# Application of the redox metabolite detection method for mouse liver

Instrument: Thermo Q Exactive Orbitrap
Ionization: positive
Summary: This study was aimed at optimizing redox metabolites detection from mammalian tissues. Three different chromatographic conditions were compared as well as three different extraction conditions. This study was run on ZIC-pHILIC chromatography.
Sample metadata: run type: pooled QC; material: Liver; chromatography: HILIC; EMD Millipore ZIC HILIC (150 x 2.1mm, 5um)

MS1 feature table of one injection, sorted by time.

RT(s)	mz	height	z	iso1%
163	125.071	1.2e5	-	-
163	254.075	1.1e5	-	-
163	222.052	8.2e4	-	-
165	84.509	1.5e5	-	-
165	438.379	1.4e5	-	-
165	820.738	7.6e4	-	-
165	242.103	7.4e4	-	-
165	448.291	7.1e4	-	-
165	265.180	7.1e4	-	-
165	87.176	4.9e4	-	-
165	226.075	4.3e4	-	-
165	812.545	3.3e4	-	-
166	392.287	1.6e5	-	-
166	229.032	1.2e5	-	-
166	322.295	9.9e4	-	-
166	338.342	7.0e4	-	-
166	148.025	6.1e4	-	-
166	160.097	5.3e4	-	-
166	836.543	5.3e4	-	-
168	193.042	1.2e5	-	-
168	576.410	1.1e5	-	-
168	221.036	1.0e5	-	-
168	432.238	6.6e4	-	-
168	424.113	6.1e4	-	-
168	823.757	5.1e4	-	-
168	341.397	5.0e4	-	-
168	875.788	4.9e4	-	-
168	901.803	4.1e4	-	-
169	269.095	1.5e5	-	-
169	407.269	1.5e5	-	-
169	904.828	9.2e4	-	-
169	404.128	7.6e4	-	-
169	573.492	6.2e4	-	-
169	336.310	6.2e4	-	-
169	280.105	5.0e4	-	-
169	123.117	4.8e4	-	-
169	299.350	4.6e4	-	-
169	230.140	4.2e4	-	-
169	150.112	3.5e4	-	-
171	402.131	1.7e5	-	-
171	127.050	9.4e4	-	-
171	327.253	8.6e4	-	-
171	138.091	4.9e4	-	-
171	856.582	4.1e4	-	-
171	116.016	4.1e4	-	-
171	427.117	3.5e4	-	-
172	848.769	8.6e4	1	60
172	452.108	7.0e4	-	-
172	251.123	6.3e4	-	-
172	226.159	4.7e4	-	-
172	550.218	4.1e4	-	-
172	169.134	3.3e4	-	-
174	130.086	2.2e5	-	-
174	270.315	1.1e5	-	-
174	422.097	7.6e4	-	-
174	295.165	6.7e4	-	-
174	685.203	6.1e4	-	-
174	144.102	6.0e4	-	-
174	158.081	6.0e4	-	-
174	810.752	4.7e4	-	-
174	228.048	4.5e4	-	-
174	113.107	4.0e4	-	-
174	97.991	3.9e4	-	-
175	256.073	1.9e5	-	-
175	258.070	7.7e4	-	-
175	436.160	4.7e4	-	-
175	431.384	4.4e4	-	-
175	214.253	4.2e4	-	-
175	157.134	3.8e4	-	-
175	236.113	3.5e4	-	-
177	206.066	7.7e4	-	-
177	182.190	4.0e4	-	-
178	298.097	1.1e5	-	-
178	115.075	3.7e4	-	-
178	206.139	3.4e4	-	-
180	403.116	7.4e4	-	-
180	159.157	4.1e4	-	-
180	116.071	4.1e4	-	-
181	136.062	3.5e4	-	-
183	358.980	1.5e5	-	-
183	261.242	1.1e5	-	-
183	822.753	8.0e4	-	-
183	192.168	7.5e4	-	-
183	192.069	6.6e4	-	-
183	518.432	6.2e4	-	-
183	878.812	5.9e4	-	-
183	118.086	4.9e4	-	-
183	834.753	4.6e4	-	-
183	460.269	4.3e4	-	-
183	372.066	4.3e4	-	-
183	824.768	3.1e4	-	-
184	415.042	2.1e5	-	-
184	448.363	1.8e5	1	28
184	436.342	1.7e5	1	33
184	178.123	1.3e5	-	-
184	128.953	1.2e5	-	-
184	247.107	1.1e5	-	-
184	339.264	7.7e4	-	-
184	142.123	7.2e4	-	-
184	305.268	6.6e4	-	-
184	684.612	6.1e4	-	-
184	930.847	5.6e4	-	-
184	253.083	5.2e4	-	-
184	357.283	4.4e4	-	-
184	155.118	3.3e4	-	-
186	235.913	1.7e5	-	-
186	268.960	1.7e5	-	-
186	234.077	1.4e5	-	-
186	304.212	1.2e5	-	-
186	105.954	6.9e4	-	-
186	492.405	6.8e4	-	-
186	355.284	6.7e4	-	-
186	256.263	5.9e4	-	-
186	211.169	5.7e4	-	-
186	796.736	5.7e4	-	-
186	217.107	4.5e4	-	-
186	229.235	4.4e4	-	-
186	118.065	4.4e4	-	-
187	233.915	2.0e5	-	-
187	433.127	8.6e4	-	-
187	102.055	8.0e4	-	-
187	305.160	7.8e4	-	-
187	121.966	6.3e4	-	-
187	770.562	5.8e4	-	-
187	178.035	4.6e4	-	-
187	168.138	4.4e4	-	-
189	308.953	6.1e4	-	-
189	258.170	4.9e4	-	-
190	312.167	1.3e5	-	-
190	380.241	9.3e4	-	-
190	253.191	9.2e4	-	-
190	153.091	6.4e4	-	-
190	215.139	6.1e4	-	-
190	334.338	5.1e4	-	-
190	169.122	5.0e4	-	-
190	208.154	4.9e4	-	-
190	416.046	4.9e4	-	-
190	275.258	4.8e4	-	-
192	545.461	2.0e5	-	-
192	417.040	1.5e5	-	-
192	103.955	1.2e5	-	-
192	477.950	1.2e5	-	-
192	78.034	1.0e5	-	-
192	464.373	9.5e4	-	-
192	170.118	8.6e4	-	-
192	164.082	7.9e4	-	-
192	305.303	7.5e4	-	-
192	400.306	7.2e4	-	-
192	144.138	7.1e4	-	-
192	90.055	7.0e4	-	-
192	600.520	6.2e4	-	-
192	836.768	6.1e4	-	-
192	400.254	5.9e4	-	-
192	404.236	5.8e4	-	-
192	408.272	5.7e4	-	-
192	422.338	5.6e4	-	-
192	90.091	5.5e4	-	-
192	247.226	5.1e4	-	-
192	127.112	5.0e4	-	-
192	172.141	4.2e4	-	-
192	577.414	4.1e4	-	-
192	792.706	4.0e4	-	-
193	80.049	1.9e5	-	-
193	136.039	1.3e5	-	-
193	156.991	8.3e4	-	-
193	708.488	7.8e4	-	-
193	302.196	7.7e4	-	-
193	312.362	7.6e4	-	-
193	905.834	5.9e4	-	-
193	772.584	5.7e4	-	-
193	112.076	5.4e4	-	-
193	261.121	4.8e4	-	-
193	177.066	4.2e4	-	-
193	177.091	4.2e4	-	-
195	203.139	1.3e5	-	-
195	360.977	9.8e4	-	-
195	119.060	9.8e4	-	-
195	482.405	9.3e4	-	-
195	394.353	8.2e4	-	-
195	570.457	7.1e4	-	-
195	251.047	6.2e4	-	-
195	244.154	6.2e4	-	-
195	186.185	5.5e4	-	-
195	291.253	4.8e4	-	-
195	289.274	4.6e4	-	-
195	184.181	4.4e4	-	-
195	262.165	4.3e4	-	-
195	87.399	4.2e4	-	-
195	862.784	4.1e4	-	-
195	493.350	4.1e4	-	-
195	336.105	4.0e4	-	-
195	220.182	3.5e4	-	-
196	123.064	2.3e5	-	-
196	572.488	1.7e5	-	-
196	170.092	1.5e5	-	-
196	120.066	1.2e5	-	-
196	628.551	7.8e4	-	-
196	468.389	7.3e4	-	-
196	380.337	6.0e4	-	-
196	326.207	5.8e4	-	-
196	200.165	5.4e4	-	-
196	364.342	4.6e4	-	-
196	181.059	4.3e4	-	-
196	109.101	3.8e4	-	-
198	146.081	1.2e5	-	-
198	98.984	1.1e5	-	-
198	476.395	5.1e4	-	-
198	284.331	3.9e4	-	-
198	746.567	3.9e4	-	-
198	96.044	3.8e4	-	-
199	284.197	1.1e5	-	-
199	161.092	8.3e4	-	-
199	612.182	4.6e4	-	-
201	354.067	9.1e4	-	-
201	900.859	5.8e4	-	-
201	239.128	5.0e4	-	-
201	115.112	4.6e4	-	-
201	309.227	3.9e4	-	-
202	472.915	2.2e5	-	-
202	251.090	2.1e5	-	-
202	144.066	8.9e4	-	-
202	428.189	7.7e4	-	-
202	188.092	6.5e4	-	-
202	290.160	6.3e4	-	-
202	473.103	6.0e4	-	-
202	247.226	5.6e4	-	-
202	171.186	5.0e4	-	-
202	287.221	4.7e4	-	-
202	234.097	4.5e4	-	-
202	115.075	4.4e4	-	-
202	388.342	2.8e4	-	-
204	269.095	9.5e4	-	-
204	233.092	6.2e4	-	-
204	141.066	5.4e4	-	-
204	237.169	4.9e4	-	-
204	230.140	4.5e4	-	-
204	186.149	3.8e4	-	-
204	178.036	3.7e4	-	-
205	410.940	6.4e4	-	-
205	116.071	5.5e4	-	-
205	191.121	3.7e4	-	-
207	154.086	4.0e4	-	-
208	427.117	1.7e5	1	21
208	876.800	1.6e5	-	-
208	226.144	1.4e5	-	-
208	440.943	1.4e5	-	-
208	878.877	1.3e5	1	35
208	868.887	9.6e4	-	-
208	414.095	5.5e4	-	-
208	223.052	4.2e4	-	-
208	252.078	3.1e4	-	-
208	118.065	2.9e4	-	-
210	229.154	1.4e5	-	-
210	903.820	1.3e5	-	-
210	532.015	5.9e4	-	-
210	875.788	5.9e4	-	-
210	290.196	5.6e4	-	-
210	84.509	5.3e4	-	-
210	849.772	4.9e4	-	-
210	215.139	4.0e4	-	-
210	810.751	3.4e4	-	-
210	425.364	3.2e4	-	-
210	294.145	3.2e4	-	-
210	334.338	3.0e4	-	-
211	794.722	6.9e4	-	-
211	147.076	6.5e4	-	-
211	279.133	6.5e4	-	-
211	796.737	5.1e4	-	-
211	185.117	4.2e4	-	-
211	766.691	4.0e4	-	-
211	759.221	3.5e4	-	-
213	630.048	4.0e4	-	-
213	234.134	3.3e4	-	-
214	182.190	4.8e4	-	-
216	233.149	1.4e5	-	-
216	272.060	1.2e5	-	-
216	125.096	1.1e5	-	-
216	199.046	9.3e4	-	-
216	425.287	7.5e4	-	-
216	143.107	4.9e4	-	-
216	178.035	3.5e4	-	-
216	837.772	2.7e4	-	-
217	239.175	1.7e5	-	-
217	319.138	1.3e5	-	-
217	435.939	9.6e4	-	-
217	253.118	8.3e4	-	-
217	188.055	7.4e4	-	-
217	306.111	6.0e4	-	-
217	188.129	3.4e4	-	-
217	355.117	3.3e4	-	-
217	187.096	3.3e4	-	-
217	846.753	3.0e4	-	-
218	231.134	5.5e4	-	-
218	168.138	3.0e4	-	-
220	167.081	1.8e5	-	-
220	289.273	3.4e4	-	-
221	149.071	6.0e4	-	-
221	475.953	5.4e4	-	-
221	475.318	4.8e4	-	-
221	463.147	4.2e4	-	-
221	815.695	2.9e4	-	-
221	203.183	2.8e4	-	-
221	126.091	2.8e4	-	-
221	431.129	2.7e4	-	-
223	221.096	3.9e4	-	-
224	766.690	3.4e4	-	-
226	142.086	1.1e5	-	-
226	169.061	5.3e4	-	-
226	155.082	3.1e4	-	-
226	293.174	2.5e4	-	-
227	297.144	7.9e4	-	-
227	127.087	4.4e4	-	-
227	124.039	3.3e4	-	-
227	510.312	3.2e4	-	-
227	768.706	2.8e4	-	-
227	361.222	2.4e4	-	-
230	240.102	9.6e4	-	-
230	812.978	4.6e4	-	-
230	226.098	3.8e4	-	-
230	869.943	3.3e4	-	-
232	378.968	1.7e5	-	-
232	442.037	1.3e5	-	-
232	173.081	3.3e4	-	-
232	396.979	3.3e4	-	-
232	731.169	3.1e4	-	-
232	132.102	2.8e4	-	-
232	173.119	2.8e4	-	-
232	180.159	2.6e4	-	-
233	760.219	3.2e4	-	-
233	367.335	2.7e4	-	-
233	223.096	2.6e4	-	-
233	539.163	2.5e4	-	-
235	257.076	1.6e5	-	-
235	232.142	8.9e4	-	-
235	85.028	5.3e4	-	-
235	460.333	3.9e4	-	-
235	103.500	3.3e4	-	-
235	232.138	3.2e4	-	-
235	179.128	2.8e4	-	-
236	144.102	3.1e4	-	-
236	143.081	3.0e4	-	-
236	237.105	2.5e4	-	-
238	118.123	1.7e5	-	-
238	473.320	9.4e4	1	35
238	136.076	3.4e4	-	-
238	225.196	3.2e4	-	-
238	355.117	2.9e4	-	-
239	491.983	1.8e5	1	25
239	730.166	8.4e4	-	-
239	337.031	6.0e4	-	-
239	556.441	3.6e4	-	-
239	157.134	3.5e4	-	-
239	193.159	3.1e4	-	-
240	212.102	1.9e5	-	-
240	336.023	1.1e5	-	-
240	269.161	4.5e4	-	-
240	418.938	3.8e4	-	-
240	118.068	3.8e4	-	-
240	109.101	3.3e4	-	-
240	221.138	3.3e4	-	-
240	127.112	3.2e4	-	-
240	334.338	3.0e4	-	-
242	436.931	8.3e4	-	-
242	490.401	4.0e4	-	-
242	768.705	2.9e4	-	-
243	118.086	3.1e4	-	-
243	169.134	2.8e4	-	-
245	418.932	5.1e4	-	-
245	333.299	3.2e4	-	-
245	418.990	2.9e4	-	-
246	90.548	6.9e4	-	-
246	90.546	4.7e4	-	-
246	830.902	3.9e4	-	-
246	177.091	3.7e4	-	-
246	405.300	3.6e4	-	-
246	158.081	3.4e4	-	-
246	294.100	3.3e4	-	-
246	116.107	3.2e4	-	-
246	251.070	2.9e4	-	-
246	425.363	2.5e4	-	-
248	404.236	5.2e4	-	-
248	401.114	4.0e4	-	-
248	290.196	3.9e4	-	-
248	118.065	2.9e4	-	-
249	260.160	1.8e5	-	-
249	208.191	4.6e4	-	-
249	522.356	4.2e4	-	-
249	398.977	3.8e4	-	-
249	795.725	3.8e4	-	-
249	184.181	3.6e4	-	-
249	197.154	3.6e4	-	-
249	319.078	3.2e4	-	-
249	168.138	2.7e4	-	-
251	210.043	5.4e4	-	-
251	577.414	3.7e4	-	-
251	354.124	3.5e4	-	-
251	792.706	3.4e4	-	-
251	195.138	3.1e4	-	-
251	84.509	3.1e4	-	-
251	288.253	2.6e4	-	-
